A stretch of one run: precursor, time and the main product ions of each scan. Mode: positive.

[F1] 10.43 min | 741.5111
strong (>30%): 688.1370 687.4855 685.4386 685.3807 685.0133 683.4408 682.9606 667.6203 663.4376 657.9152 637.0281 615.4879 589.9224 589.4153 577.4949 569.4060 552.3192 551.3568 461.3844 453.3783 453.2319 404.9869 356.9897 294.9545 276.0289 245.1135 187.1494 176.1148
medium (5-30%): 739.4152 484.3374 454.4854 442.0583

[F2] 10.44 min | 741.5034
strong (>30%): 741.5131
medium (5-30%): 739.4407 738.5922 730.8572 721.5140 703.4266 698.0205 687.4753 685.5038 685.4249 675.4851 615.3784 610.9504 603.5323 599.5226 586.4476 582.9595 574.9631 573.5246 557.3064 507.4037 503.3169 486.9990 477.0244 443.4263 429.0063 392.2724 315.0745 299.0702 296.9677 281.0586 203.1408 203.0592
weak (<5%): 685.3831

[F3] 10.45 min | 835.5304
strong (>30%): 173.0778
medium (5-30%): 831.7732 818.9835 788.9976 788.4834 786.4487 757.5031 755.3300 747.2920 729.4666 715.1859 700.5120 697.3173 686.4394 685.4504 639.5020 621.3233 560.5281 557.0372 546.7258 532.4895 501.3193 339.1452 217.0814 193.1645 175.1344 175.0969 174.1079 174.0863 173.1307 133.9648

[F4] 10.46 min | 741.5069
strong (>30%): 741.5091
medium (5-30%): 739.6600 739.5392 712.4814 685.4409 681.2548 680.9849 603.4942 591.3875 507.2249 494.2188 355.2185 324.1651 272.0539 263.1786 173.1303 149.0857
weak (<5%): 739.4429 738.4743 737.5071 700.9988 697.9640 633.9949 585.1952 578.9475 578.2695 559.8273 551.5067 434.1962

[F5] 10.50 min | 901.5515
strong (>30%): 901.5454 624.2560 623.2521 563.2250
medium (5-30%): 899.5136 874.8807 874.5642 863.3145 837.2426 832.6397 769.0334 727.5093 700.0094 684.9206 661.3034 626.4086 625.2705 622.2759 622.2418 608.2657 607.2496 605.3461 575.2673 567.1897 564.2476 560.5038 536.1961 517.2497 515.2369 463.3555 418.2534 413.1924 378.9985 321.0869 309.1002 257.0738

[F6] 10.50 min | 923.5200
strong (>30%): 645.2313 570.2250 569.2124
medium (5-30%): 901.9601 862.9551 860.6153 716.4673 653.0262 646.2364 646.1699 645.4876 629.2259 615.2140 614.2148 610.2038 602.7488 601.5366 570.1622 569.1365 568.1984 533.4038 499.1294 410.2346 405.2803 374.0981 363.2265 334.0609 253.9472 244.8334 219.0349
weak (<5%): 921.4863 919.5606 642.3135 539.3624 332.1561 308.9592

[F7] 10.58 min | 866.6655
strong (>30%): 866.6673 593.2789 592.2713
medium (5-30%): 863.6063 819.6207 795.3392 756.5103 681.2876 591.2750 576.4976 573.3201 560.2526 547.2896 533.2620 427.9415 412.4104 394.2742 369.1244 347.1098 277.0528 265.2424 261.1399 256.0823 247.2296 204.9679 185.0948
weak (<5%): 781.1775 764.9099 693.0142 630.5488 617.0411 592.4230 558.0651 454.2656

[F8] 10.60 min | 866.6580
strong (>30%): 593.2704 592.2670
medium (5-30%): 652.3785 533.2647
weak (<5%): 829.5829 808.5094 730.6094 699.3044 694.9631 686.9830 664.9366 593.3613 593.1456 592.4293 575.2641 539.4886 524.3704 520.2447 517.0175 401.1156 393.2520 293.1632

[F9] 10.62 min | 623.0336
strong (>30%): 623.0368 540.0138 393.9693
medium (5-30%): 621.3895 559.0125 558.0239 541.0274 519.9465 493.9914 478.0792 477.9866 475.9926 455.9829 427.0067 413.9730 395.9561 391.9730 351.9551 351.9023 334.0228 333.9709 331.9479 331.0185 290.9228 290.0082 288.9275 270.9831 267.9406 247.9318 245.9263 228.9802 227.9249 193.0777 184.9657 168.9682 157.9871

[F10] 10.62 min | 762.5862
strong (>30%): 762.5881
medium (5-30%): 735.4321 722.4629 705.7950 675.0363 650.4459 636.5160 631.7076 631.4319 607.4817 606.4713 604.4518 494.3268 490.7898 486.9909 470.2669 453.3142 450.3364 408.1537 363.2541 349.1955 348.1195 337.1963 336.2192 326.0368 316.1898 279.1266 245.1259 226.9480 217.0437 213.9035 175.9957 175.1135 172.9823 101.0736 101.0473

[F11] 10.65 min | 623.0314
strong (>30%): 623.0336 540.0038 477.9830 393.9734
medium (5-30%): 621.4312 558.0188 541.0170 539.9343 520.0074 478.9896 475.9914 457.9939 455.9893 427.0290 415.9682 413.9705 411.9752 395.9565 393.9239 374.0281 373.9706 371.9700 351.0566 333.9517 331.9594 292.9342 291.9340 289.9417 287.9493 269.9386 249.8727 213.9620 212.9145 188.0057 186.9570 144.0020

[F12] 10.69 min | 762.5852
strong (>30%): 762.5898 650.4604 494.3524
medium (5-30%): 759.4877 739.9910 719.0528 706.6328 694.5680 675.3398 651.4639 625.3495 625.2176 618.9066 607.4798 606.4663 605.4043 559.5675 550.8959 542.4937 521.3160 514.2978 448.3429 429.2280 428.2867 427.1315 381.2123 379.3195 372.1766 362.1985 257.2302 254.8765 245.0799 244.1301 220.1297 163.1099 101.0690

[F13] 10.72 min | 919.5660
strong (>30%): 591.2580
medium (5-30%): 919.5695 917.6342 916.2142 853.6736 831.5503 805.0872 739.3168 678.2894 677.3399 677.3011 660.2854 659.2847 646.2543 645.2337 639.2932 606.2778 606.2515 593.2703 592.2706 581.2201 579.2736 579.2365 575.0168 560.2229 531.2620 531.2190 518.2197 506.2921 487.3141 479.2382 427.9508 418.9834 311.1116 265.1007 148.0887

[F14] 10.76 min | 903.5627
strong (>30%): 903.5549 607.2856 606.2835 521.2479 520.2474
medium (5-30%): 901.5844 887.5908 887.5429 886.5643 885.5507 703.3486 676.3175 636.2819 635.2745 623.2769 621.3206 608.2879 605.2747 594.2800 593.2764 576.2576 575.2717 563.2089 548.2755 546.2640 533.2508 522.2559 521.1721 519.2353 516.2582 505.2610 505.2187 493.2694 492.2362 488.2151 460.2216

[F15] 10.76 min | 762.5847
strong (>30%): 762.5912 650.4590
medium (5-30%): 760.9805 758.9592 757.9752 744.4892 692.6320 691.6453 673.5563 651.4870 650.3996 607.4650 606.4562 604.4535 538.3378 530.3926 494.3471 492.3303 462.3144 451.2477 408.1686 390.1904 377.3195 344.1897 331.8438 324.0047 320.1830 309.2715 309.1405 306.1342 288.1192 210.9841 202.1275 190.9060 159.0121 152.0692

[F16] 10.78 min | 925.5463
strong (>30%): 925.5553 909.5632 908.5653 907.5248 628.2659 542.2320 527.2110
medium (5-30%): 922.6285 910.5455 843.5737 657.2604 648.1765 646.1785 645.2885 645.2452 630.2794 629.2860 627.2562 598.2327 589.1812 583.2551 571.2496 570.2517 569.1979 557.2873 555.2411 551.2375 543.2228 542.3877 540.2358 539.2458 528.2182 358.0657 355.0902 316.1450 221.0832

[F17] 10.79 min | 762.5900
strong (>30%): 762.5864 651.4695
medium (5-30%): 759.9646 759.7069 722.9731 721.0358 692.6599 691.6375 650.4650 606.4778 605.9136 574.9263 559.5204 549.3387 538.3477 531.3869 497.3904 495.3357 494.3587 483.1238 450.3568 426.2177 418.2668 409.2105 390.1848 352.1145 345.0279 326.1610 318.1964 316.2080 300.1941 290.1377 280.1513 184.0940 101.0857 95.0863

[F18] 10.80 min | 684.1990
strong (>30%): 429.0898 362.0269 360.0215 359.0269 355.0695 341.0178 285.0063 221.0841 149.0434 147.0639
medium (5-30%): 682.4760 681.2964 681.2625 667.4310 547.0088 475.0217 419.0008 400.9884 382.0508 363.0073 356.0726 343.0123 326.2744 299.0586 286.0067 281.0524 266.9983 239.1010 228.0188 208.0260 207.0325 191.0035 174.0434 169.0522 168.0590 165.0766

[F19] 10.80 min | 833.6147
strong (>30%): 833.6062 355.0674 267.0909
medium (5-30%): 831.5922 830.6091 797.3614 773.5926 771.5948 722.4946 720.4647 715.5232 681.2656 663.6866 630.0248 571.4622 509.2766 503.1091 430.0862 414.9408 358.1521 342.0159 334.2152 302.0786 299.0565 296.0646 286.0890 285.1011 281.0474 260.1962 226.9509 225.0481 195.1030 194.1237 179.0666 173.1516 149.0399

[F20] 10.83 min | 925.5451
strong (>30%): 925.5463 908.5347 907.5656 907.5215 628.2614 627.2564 556.2369 542.2253 527.2071
medium (5-30%): 923.5272 923.3306 906.6011 898.9594 893.4962 856.9598 756.5540 631.4158 630.2695 598.2392 569.2320 555.2568 555.2301 553.2585 552.2157 551.2375 543.2427 541.2209 530.2919 504.9685 453.3372 419.2968 357.0635 356.2166 287.2076 261.1372 205.0462

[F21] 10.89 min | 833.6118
strong (>30%): 833.6133 831.6002 267.0865 249.0749
medium (5-30%): 831.6591 830.6796 774.5854 773.5801 771.5709 766.5878 722.4849 721.5002 656.3618 639.0421 609.3694 564.0066 551.7972 479.2230 470.0981 432.9619 421.3813 403.2316 385.8076 315.0205 299.0032 285.0923 281.0651 278.1079 268.9928 268.0931 248.0802 223.0797 221.0820 177.1127 174.0162 159.0217

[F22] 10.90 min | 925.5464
strong (>30%): 925.5509 684.2857 683.2861 682.2719
medium (5-30%): 923.7245 909.5495 907.5794 907.5391 868.6691 768.8784 756.5167 692.9564 685.3004 684.3400 657.2753 650.4700 637.4321 628.2591 625.6627 615.3643 598.2507 597.2363 596.2465 570.2436 555.2405 545.2123 542.2179 540.2538 539.2451 527.1908 475.2766 392.3776 358.0234 337.1013 330.9913 316.1501

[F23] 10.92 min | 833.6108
strong (>30%): 833.6127
medium (5-30%): 832.0316 831.6039 771.5702 767.0551 763.4675 739.4258 725.9929 706.4866 696.9760 629.3618 619.4492 612.0012 607.3561 540.4532 503.1036 465.0275 416.9982 343.1598 335.1569 301.1549 284.0456 283.0157 268.1017 267.0823 265.0789 261.0356 239.0779 223.0952 221.0997 221.0744 158.9678 158.9414 156.9901 135.1130 135.0028

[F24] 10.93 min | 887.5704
strong (>30%): 887.5683
medium (5-30%): 885.5618 874.4219 869.5129 829.5390 823.2919 821.6915 818.6957 807.0052 759.3759 720.5781 700.4429 693.4403 681.2769 665.0070 625.0216 611.2738 610.2800 609.2756 595.9951 594.2170 593.2841 592.2507 575.2191 565.2443 546.2217 534.2625 492.3209 487.3351 436.3540 381.1402 355.0648 344.9921 289.9598 260.9782 233.1202

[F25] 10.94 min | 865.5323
strong (>30%): 587.2252
medium (5-30%): 865.5199 863.8507 863.6857 863.5715 863.3405 862.7180 831.5858 826.3447 816.5826 800.5466 795.5041 751.5939 698.5375 673.5987 629.8739 589.2440 588.2209 583.3272 581.3382 559.9739 559.5063 547.0958 544.2392 543.2689 523.9564 500.2463 486.9401 439.2656 334.1203 323.1630 278.0995 226.9538 192.9666

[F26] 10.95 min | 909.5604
strong (>30%): 909.5576 599.2440 357.0697 355.0741 239.0965
medium (5-30%): 873.1169 872.5950 865.5162 847.0239 655.1177 609.2202 589.2462 587.2278 563.0732 555.2363 539.2440 535.2723 489.0562 474.4074 473.0540 431.0801 430.0858 359.0285 356.0579 351.2195 351.1266 331.0050 295.0973 281.0514 257.1465 243.9465 241.1552 225.0377 217.0780 193.1276 149.0368

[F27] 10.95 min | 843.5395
strong (>30%): 566.2487 565.2548
medium (5-30%): 841.9489 841.6256 840.8487 840.6337 840.1334 819.9711 807.5880 773.5892 731.5185 729.1709 713.7374 603.5367 600.3341 581.2098 567.2393 565.3325 565.1953 563.2420 544.2886 521.2562 519.2606 504.2555 504.2175 503.2488 398.2328 395.2496 392.1630 302.1896 286.0652 268.9671 267.1777 242.9257 117.9607 117.9457

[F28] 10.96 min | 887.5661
strong (>30%): 887.5657
medium (5-30%): 158.9621
weak (<5%): 886.0595 884.6170 870.4924 869.5803 829.5333 827.5568 810.5430 768.6333 763.5806 753.9576 747.6082 725.5127 669.0084 633.0847 611.2565 609.2882 609.2497 608.2526 607.2994 593.2642 591.2491 576.2729 575.2719 555.2160 551.0026 544.9907 533.2664 531.2307 518.3334 517.1815 473.2268 403.3519 332.1482 325.2148

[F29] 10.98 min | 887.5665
strong (>30%): 887.5596
medium (5-30%): 855.5591 607.2508 593.2836
weak (<5%): 886.0634 880.9074 872.2762 869.5460 829.5762 828.5393 765.0984 731.4141 718.4561 612.2564 609.2632 595.2789 594.2554 593.2101 592.2719 577.5109 564.0806 545.3426 535.2513 535.0125 533.1929 515.0164 499.3958 461.2375 460.2245 459.2172 459.0146 365.1947 346.9204 226.9467 223.9008 184.1162

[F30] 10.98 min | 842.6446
strong (>30%): 842.6468 566.2260 565.2415 503.2321
medium (5-30%): 841.1295 840.6322 827.6362 785.5876 775.1757 773.4975 760.9338 756.0289 731.5460 730.5421 730.5100 640.8856 618.2717 607.3231 561.3347 521.2708 504.2449 489.2184 486.0154 426.0252 411.2691 378.2617 376.2392 360.2329 285.1912 229.1184 226.9565 216.9206 159.1188

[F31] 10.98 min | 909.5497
strong (>30%): 909.5435 539.2462
medium (5-30%): 907.7592 906.6707 906.4942 873.1083 866.5269 727.0424 717.1850 676.1799 663.3326 662.2961 661.3324 633.2263 632.2463 615.2619 593.2737 589.2407 588.2220 587.3172 587.2260 556.2360 555.2498 540.2438 442.8097 431.0725 361.0514 359.0277 356.0673 341.0128 301.0804 301.0587 301.0007 239.0906 199.9855 151.1056

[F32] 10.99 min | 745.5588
strong (>30%): 745.5538
medium (5-30%): 743.5240 657.5275 635.4442 634.4142 633.4344 507.3761 391.1567 305.1291 294.1921 205.0485
weak (<5%): 744.0245 725.4559 711.5430 711.3253 681.2690 678.8077 636.6965 636.6248 634.6082 627.2704 598.4712 591.2822 590.4330 537.5067 531.2322 521.3222 475.3000 409.1508 323.1493

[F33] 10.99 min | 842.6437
strong (>30%): 842.6492 565.2470
medium (5-30%): 840.6111 799.0575 756.1763 736.6119 731.5191 730.5272 729.5171 706.4982 706.1744 678.1365 619.3705 617.3826 566.2524 524.2734 521.2627 506.4836 504.3272 504.2543 503.2947 503.2494 478.2639 477.2917 463.1719 460.2699 357.0887 257.9997 255.0222 158.9872
weak (<5%): 840.6912 730.6201 721.3449 698.5083 593.1733 373.1056

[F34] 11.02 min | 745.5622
strong (>30%): 745.5578
medium (5-30%): 635.4503 634.4365 633.4387
weak (<5%): 743.5329 741.7860 699.4109 681.4835 675.0196 661.9606 659.2742 633.5210 627.2565 594.9988 589.4496 537.4839 528.1076 522.3052 522.2731 521.3643 521.3093 519.8517 470.2047 461.1824 412.3695 392.8355 392.1732 365.1960 353.2310 349.1963 301.1103 290.1322 233.0076 194.9958 188.9951 121.0241

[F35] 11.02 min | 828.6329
strong (>30%): 828.6401 391.2816
medium (5-30%): 802.5482 795.5823 784.0635 777.0549 763.0383 760.5957 716.4966 704.9174 704.5077 578.4409 576.4369 575.4417 573.4601 487.2795 486.2722 481.3398 452.1406 450.3681 417.1445 392.2793 378.2757 355.1487 349.0740 322.2061 303.0651 279.1532 237.1449 222.1616 195.1260 194.1332 169.0860 161.0006 125.0562 111.0460

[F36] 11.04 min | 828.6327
strong (>30%): 828.6311 391.2828 222.1628
medium (5-30%): 824.6043 792.3125 746.9595 742.9909 716.4964 709.0002 679.0149 593.0297 587.2274 586.3785 576.4214 575.4220 571.3708 549.2626 521.2433 443.9559 443.8770 430.9747 408.1391 394.9759 392.3051 392.2702 368.2139 364.0294 344.0076 311.0756 281.1347 225.0449 207.0317 194.1206 179.1019 169.0517 157.1004

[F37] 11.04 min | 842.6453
strong (>30%): 842.6500
medium (5-30%): 840.6364 840.5733 840.4816 802.0093 800.9838 730.5286 641.5374 583.2453 566.2456 565.2487 547.1967 538.0726 505.2521 503.2436 477.3212 287.1198 255.1229 166.0694 115.9601
weak (<5%): 840.6860 798.3883 774.4304 763.6323 759.5220 746.4823 738.6135 738.0298 731.5491 731.5142 679.1644 616.3747 613.4824 476.2848 433.0892 221.0783

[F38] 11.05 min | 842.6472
strong (>30%): 842.6517 840.6263
medium (5-30%): 825.0188 797.5732 773.5954 731.5259 730.7335 730.5784 730.5050 728.4713 642.3617 582.7995 566.2736 566.2348 565.2366 492.4474 404.2602 399.1307 333.1913 297.0019 158.9578 123.1184 117.9593
weak (<5%): 839.2258 802.9283 745.5692 728.5253 726.9373 609.0074 607.0594 605.9559 517.2858 477.1932 389.2437 338.9469 196.7947

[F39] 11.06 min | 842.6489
strong (>30%): 842.6500
medium (5-30%): 840.6307 840.1727 782.0809 776.9728 775.0414 759.9667 749.2706 730.5455 729.4955 709.6017 626.3447 618.3992 582.4533 580.9694 565.2367 533.3430 504.2344 503.4016 503.2387 401.0701 385.3932 362.2606 343.0562 297.0564 281.1078 273.1370 255.9100 242.9790
weak (<5%): 841.1144 840.3407 728.5204 560.9771 387.1102 265.2563 226.9450

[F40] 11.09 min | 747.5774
strong (>30%): 747.5762
medium (5-30%): 745.5647 636.4650 635.4506 633.4232 523.3216
weak (<5%): 745.6506 745.4937 745.3436 743.9587 704.2606 681.2757 679.5450 676.9132 659.2874 646.9782 645.5247 634.4366 521.3072 510.9879 505.3146 492.3153 466.2316 463.2465 429.2610 409.1365 355.1422 315.9301 310.3061 291.1298 263.2617 259.1129 221.0787 210.1188 207.1347 156.9926

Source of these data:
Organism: Trachymyrmex septentrionalis fungus garden (with Leucoagaricus fungus)
MS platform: maXis
Study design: Fungus gardens of the ant Trachymyrmex septentrionalis were collected from colonies at several sites and extracted with dichloromethane-methanol. The study is a survey of fungus garden chemistry by LC-MS/MS, with solvent blanks and standard mixes as controls.
Sample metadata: material: fungus garden; extract: dichloromethane-methanol 2:1; health: healthy; setting: Florida (colony collection site); latitude and longitude as deposited: 30.34 N, 84.25 W; method: UPLC C18 reversed phase, maXis Q-TOF, ESI positive
Dataset: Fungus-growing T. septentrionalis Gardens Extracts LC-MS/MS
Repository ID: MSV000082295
